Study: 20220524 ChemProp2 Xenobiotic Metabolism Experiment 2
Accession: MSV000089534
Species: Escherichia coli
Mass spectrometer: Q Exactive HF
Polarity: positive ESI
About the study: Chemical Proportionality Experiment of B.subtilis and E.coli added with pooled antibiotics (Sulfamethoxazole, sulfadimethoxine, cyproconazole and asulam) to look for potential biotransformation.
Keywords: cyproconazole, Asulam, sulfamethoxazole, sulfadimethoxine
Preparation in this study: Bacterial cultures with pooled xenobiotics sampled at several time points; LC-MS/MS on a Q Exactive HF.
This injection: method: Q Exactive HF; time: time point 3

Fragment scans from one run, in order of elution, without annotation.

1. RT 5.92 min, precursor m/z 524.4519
#m/z,Relative intensity
74.097,100.0
57.071,7.4

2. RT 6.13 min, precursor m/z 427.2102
#m/z,Relative intensity
427.209,100.0
217.928,46.8
142.938,30.7
303.330,6.7
347.251,4.6
96.922,4.3
240.901,4.0

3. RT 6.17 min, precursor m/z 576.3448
#m/z,Relative intensity
74.097,100.0
57.071,14.7
133.101,4.9

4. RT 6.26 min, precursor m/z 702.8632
#m/z,Relative intensity
226.951,100.0
90.977,78.5
158.964,60.6
182.095,4.2

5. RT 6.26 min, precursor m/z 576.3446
#m/z,Relative intensity
74.097,100.0
218.173,62.1
57.070,11.8
133.101,8.4

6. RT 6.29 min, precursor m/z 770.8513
#m/z,Relative intensity
226.951,100.0
90.977,61.7
158.964,61.4
303.343,5.7
708.988,5.6
430.015,5.6
362.922,5.5
664.262,4.7
89.050,4.4
246.780,4.3

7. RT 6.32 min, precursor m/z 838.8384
#m/z,Relative intensity
226.952,100.0
158.964,60.3
90.977,51.4
362.924,18.2
224.882,7.9
430.912,7.3
224.903,6.2
294.938,5.4
670.815,4.7
226.991,4.5
276.841,4.4

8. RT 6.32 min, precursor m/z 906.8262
#m/z,Relative intensity
226.952,100.0
158.964,45.0
90.977,39.3
362.926,21.8
303.342,9.4
430.910,8.6
303.309,6.7
97.048,5.6
99.877,4.9

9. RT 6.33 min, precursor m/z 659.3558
#m/z,Relative intensity
659.354,100.0
511.264,14.4
303.322,10.1
122.133,5.1
265.106,5.0
646.540,5.0
589.367,4.9
107.130,4.8
547.751,4.7
528.276,4.5

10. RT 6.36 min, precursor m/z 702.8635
#m/z,Relative intensity
226.951,100.0
90.977,62.9
158.964,57.9
550.980,6.0
294.713,5.3
427.413,5.1
574.867,5.0
73.043,4.8

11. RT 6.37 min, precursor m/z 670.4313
#m/z,Relative intensity
74.097,100.0
57.071,13.2
133.102,6.7
198.809,6.3
176.197,6.0

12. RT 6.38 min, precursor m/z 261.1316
#m/z,Relative intensity
261.131,100.0
218.159,38.6
136.076,12.5
70.066,9.3
218.185,5.6
